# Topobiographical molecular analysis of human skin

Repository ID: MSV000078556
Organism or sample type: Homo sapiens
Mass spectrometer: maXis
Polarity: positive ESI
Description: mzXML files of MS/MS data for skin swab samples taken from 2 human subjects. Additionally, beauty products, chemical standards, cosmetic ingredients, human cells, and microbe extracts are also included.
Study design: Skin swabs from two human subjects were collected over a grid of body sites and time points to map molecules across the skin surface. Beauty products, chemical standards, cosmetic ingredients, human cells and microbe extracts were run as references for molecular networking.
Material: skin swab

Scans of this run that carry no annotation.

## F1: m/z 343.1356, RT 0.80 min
# Peak m/z;RelativeIntensity
312.868;114
273.174;61
258.255;67
180.900;64
164.077;134
163.840;61
163.074;999
106.032;58
105.031;281
98.066;61

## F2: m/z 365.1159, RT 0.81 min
# Peak m/z;RelativeIntensity
331.270;999
253.979;956
248.085;868
207.098;912
174.106;912
164.074;999
163.070;956
151.094;912
124.079;956
105.030;999

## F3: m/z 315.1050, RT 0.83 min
# Peak m/z;RelativeIntensity
293.049;54
263.851;54
225.215;56
161.095;62
159.894;64
150.060;134
149.058;999
129.067;67
105.032;254
101.961;54

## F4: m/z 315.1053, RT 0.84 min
# Peak m/z;RelativeIntensity
279.226;60
275.259;49
243.144;49
197.155;49
181.082;51
177.097;55
150.061;211
149.059;999
130.006;49
105.032;447

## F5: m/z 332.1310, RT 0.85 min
# Peak m/z;RelativeIntensity
150.061;120
149.058;999
106.034;56
105.032;219

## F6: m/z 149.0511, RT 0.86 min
# Peak m/z;RelativeIntensity
128.983;133
113.959;152
111.076;164
109.074;126
109.059;183
105.033;999

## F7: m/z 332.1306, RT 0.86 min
# Peak m/z;RelativeIntensity
150.062;136
149.058;999
105.032;235

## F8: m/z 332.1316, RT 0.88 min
# Peak m/z;RelativeIntensity
150.061;163
149.059;999
106.036;40
105.032;288

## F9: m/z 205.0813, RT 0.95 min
# Peak m/z;RelativeIntensity
203.140;97
188.069;999
181.947;167
170.053;147
146.059;224
143.071;147
118.065;160
117.058;127
116.052;127
115.053;311

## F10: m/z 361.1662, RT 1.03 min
# Peak m/z;RelativeIntensity
164.078;165
163.074;999
105.032;329

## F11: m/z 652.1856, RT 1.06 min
# Peak m/z;RelativeIntensity
383.322;80
342.167;83
339.109;107
338.109;342
337.103;999
309.146;104
233.072;80
174.022;80
149.021;86
116.052;90

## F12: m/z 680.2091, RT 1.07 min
# Peak m/z;RelativeIntensity
619.571;45
576.434;49
457.022;47
366.138;224
365.134;999
352.034;43
338.106;68
337.103;519
309.064;51
188.913;47

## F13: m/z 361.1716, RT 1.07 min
# Peak m/z;RelativeIntensity
319.173;55
284.897;43
164.076;238
163.074;999
106.036;52
105.033;281

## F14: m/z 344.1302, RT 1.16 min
# Peak m/z;RelativeIntensity
337.156;57
334.197;60
324.022;60
301.136;57
243.174;65
164.077;138
163.074;999
139.110;71
106.034;54
105.032;456

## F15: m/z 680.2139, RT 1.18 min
# Peak m/z;RelativeIntensity
367.134;81
366.136;242
365.134;999
337.102;735
320.909;51
283.091;51
247.234;54
247.059;54
224.901;51
105.029;67

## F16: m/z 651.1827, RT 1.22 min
# Peak m/z;RelativeIntensity
587.128;75
495.497;93
401.820;115
339.107;107
338.106;322
337.104;999
306.149;82
276.999;72
261.113;93
105.034;100

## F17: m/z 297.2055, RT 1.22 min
# Peak m/z;RelativeIntensity
276.259;96
275.255;422
258.251;141
257.245;999
239.234;72
159.139;74
137.132;100
121.107;57
109.100;85
103.075;59

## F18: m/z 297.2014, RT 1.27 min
# Peak m/z;RelativeIntensity
283.121;69
276.257;69
275.255;319
258.250;298
257.245;999
241.159;74
239.236;133
200.061;74
137.147;71
123.114;125

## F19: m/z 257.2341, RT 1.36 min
# Peak m/z;RelativeIntensity
219.209;444
173.156;309
167.139;404
163.072;999
139.107;388
131.107;309
125.095;539
117.089;722
105.031;317
103.072;444

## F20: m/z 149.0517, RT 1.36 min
# Peak m/z;RelativeIntensity
133.098;188
128.983;214
128.952;265
118.042;196
112.963;214
106.034;325
105.032;999
97.996;214

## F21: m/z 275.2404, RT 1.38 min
# Peak m/z;RelativeIntensity
258.248;144
257.245;999
233.005;79
231.058;73
227.017;117
187.172;111
167.141;73
149.101;79
117.091;73
103.075;105

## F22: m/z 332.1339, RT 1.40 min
# Peak m/z;RelativeIntensity
150.061;210
149.058;999
105.032;199

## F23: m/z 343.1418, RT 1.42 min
# Peak m/z;RelativeIntensity
323.085;76
283.024;68
251.135;71
240.158;68
183.097;138
181.085;138
164.078;237
163.073;999
106.037;73
105.031;418

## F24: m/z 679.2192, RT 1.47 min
# Peak m/z;RelativeIntensity
450.894;68
366.177;79
366.134;291
365.132;999
339.096;68
338.103;198
337.101;451
296.808;68
125.069;68
105.033;68

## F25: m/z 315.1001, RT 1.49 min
# Peak m/z;RelativeIntensity
181.082;41
150.059;107
149.058;999
135.080;43
105.032;163

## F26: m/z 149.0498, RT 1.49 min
# Peak m/z;RelativeIntensity
121.031;214
116.050;178
106.090;187
106.036;410
105.032;999
103.050;169

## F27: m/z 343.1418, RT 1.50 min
# Peak m/z;RelativeIntensity
256.835;49
168.982;53
165.084;51
164.077;117
163.073;999
160.979;53
145.048;44
130.998;57
106.037;60
105.032;495

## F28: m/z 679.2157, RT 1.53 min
# Peak m/z;RelativeIntensity
421.985;56
367.145;62
366.136;247
365.133;999
346.191;54
338.108;118
337.102;650
252.075;54
244.099;64
149.053;59

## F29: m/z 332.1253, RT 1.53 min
# Peak m/z;RelativeIntensity
295.057;41
275.064;41
150.063;214
149.058;999
106.036;43
105.032;278

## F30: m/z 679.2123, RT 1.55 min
# Peak m/z;RelativeIntensity
420.092;59
381.111;62
367.145;73
366.215;62
366.136;230
365.133;999
338.103;227
337.102;672
305.965;70
149.062;70

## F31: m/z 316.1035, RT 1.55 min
# Peak m/z;RelativeIntensity
290.282;61
259.029;66
253.254;75
223.166;55
194.055;55
191.013;55
174.072;66
150.065;169
149.058;999
105.031;277

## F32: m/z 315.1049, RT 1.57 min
# Peak m/z;RelativeIntensity
275.202;67
275.074;67
228.037;82
213.150;73
177.089;119
157.016;64
150.063;189
149.059;999
130.063;70
105.034;235

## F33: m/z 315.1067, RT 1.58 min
# Peak m/z;RelativeIntensity
281.144;44
235.153;44
219.116;40
177.089;70
169.083;40
151.064;49
150.062;172
149.059;999
105.031;246

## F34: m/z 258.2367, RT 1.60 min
# Peak m/z;RelativeIntensity
239.126;999
217.063;433
198.943;450
173.154;749
163.073;549
158.995;433
149.130;433
145.124;616
113.057;533
103.074;450

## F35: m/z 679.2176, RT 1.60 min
# Peak m/z;RelativeIntensity
372.973;41
367.141;205
366.137;307
365.134;999
339.107;41
338.105;89
337.103;418
330.973;47
281.138;51
186.008;41

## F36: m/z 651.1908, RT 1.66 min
# Peak m/z;RelativeIntensity
543.291;53
514.213;53
339.108;142
338.107;183
337.102;999
308.118;56
269.249;48
233.087;48
220.053;48
137.000;51

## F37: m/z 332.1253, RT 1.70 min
# Peak m/z;RelativeIntensity
150.062;134
149.058;999
105.032;237

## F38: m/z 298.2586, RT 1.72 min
# Peak m/z;RelativeIntensity
275.257;508
258.250;284
257.245;999
241.156;129
240.232;142
239.232;271
237.214;105
137.133;95
119.085;142
117.087;135

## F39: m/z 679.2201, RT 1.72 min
# Peak m/z;RelativeIntensity
481.510;64
370.194;79
366.131;134
365.133;999
339.213;64
338.104;105
337.102;798
222.098;84
149.060;79
105.036;61

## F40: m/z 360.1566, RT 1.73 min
# Peak m/z;RelativeIntensity
165.087;41
164.077;174
163.074;999
105.032;243

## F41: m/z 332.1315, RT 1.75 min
# Peak m/z;RelativeIntensity
150.060;130
149.058;999
105.033;137

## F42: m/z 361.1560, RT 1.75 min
# Peak m/z;RelativeIntensity
164.078;230
163.074;999
106.038;61
105.032;356

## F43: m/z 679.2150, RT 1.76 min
# Peak m/z;RelativeIntensity
523.379;54
367.143;86
366.137;524
365.135;999
338.110;296
337.105;688
276.937;57
164.079;54
106.038;54
105.027;57

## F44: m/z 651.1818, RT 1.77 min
# Peak m/z;RelativeIntensity
396.212;58
376.047;55
339.117;75
338.106;294
337.104;999
307.127;51
269.072;96
233.078;58
209.112;51
105.031;113

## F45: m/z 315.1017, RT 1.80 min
# Peak m/z;RelativeIntensity
271.268;75
253.168;87
253.000;78
243.004;78
193.131;81
150.059;170
149.058;999
117.076;84
106.034;72
105.032;479

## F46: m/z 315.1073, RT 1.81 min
# Peak m/z;RelativeIntensity
313.268;49
289.131;49
274.978;63
221.059;55
219.066;49
177.091;51
150.062;139
149.058;999
107.067;51
105.032;266

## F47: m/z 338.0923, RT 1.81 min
# Peak m/z;RelativeIntensity
336.184;359
313.204;406
301.036;328
298.272;390
276.265;375
257.248;999
252.081;437
236.065;359
181.192;468
95.083;343

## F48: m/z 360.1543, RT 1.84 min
# Peak m/z;RelativeIntensity
206.018;45
164.076;107
163.074;999
116.051;49
105.032;235

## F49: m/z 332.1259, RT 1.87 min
# Peak m/z;RelativeIntensity
150.062;130
149.058;999
105.032;318

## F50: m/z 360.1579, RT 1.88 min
# Peak m/z;RelativeIntensity
164.078;119
163.073;999
105.033;349

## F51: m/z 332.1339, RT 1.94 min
# Peak m/z;RelativeIntensity
150.061;127
149.059;999
105.033;190

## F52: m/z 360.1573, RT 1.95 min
# Peak m/z;RelativeIntensity
164.078;126
163.074;999
116.052;59
105.032;324

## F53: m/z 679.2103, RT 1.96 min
# Peak m/z;RelativeIntensity
595.603;51
403.020;55
367.136;63
366.138;422
365.134;999
340.111;51
339.102;51
338.108;189
337.102;392
331.143;53

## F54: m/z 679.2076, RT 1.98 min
# Peak m/z;RelativeIntensity
656.240;51
398.225;51
366.138;277
365.134;999
339.107;75
338.107;101
337.103;453
255.114;46
214.060;53
146.169;51

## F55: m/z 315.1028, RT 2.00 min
# Peak m/z;RelativeIntensity
285.226;64
285.021;57
263.192;54
221.160;59
209.077;57
150.062;111
149.058;999
133.098;59
106.035;81
105.032;305

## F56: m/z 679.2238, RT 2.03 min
# Peak m/z;RelativeIntensity
367.135;40
366.136;188
365.133;999
338.107;68
337.104;474
163.081;58

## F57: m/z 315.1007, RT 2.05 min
# Peak m/z;RelativeIntensity
313.171;46
285.082;41
211.077;46
150.061;207
149.059;999
105.032;268

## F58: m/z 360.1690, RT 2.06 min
# Peak m/z;RelativeIntensity
164.076;101
163.073;999
116.053;80
106.034;65
105.032;306

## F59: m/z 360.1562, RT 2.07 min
# Peak m/z;RelativeIntensity
181.047;51
164.077;106
163.073;999
116.051;49
105.032;266

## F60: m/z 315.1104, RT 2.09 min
# Peak m/z;RelativeIntensity
150.061;145
149.058;999
146.058;40
105.031;163
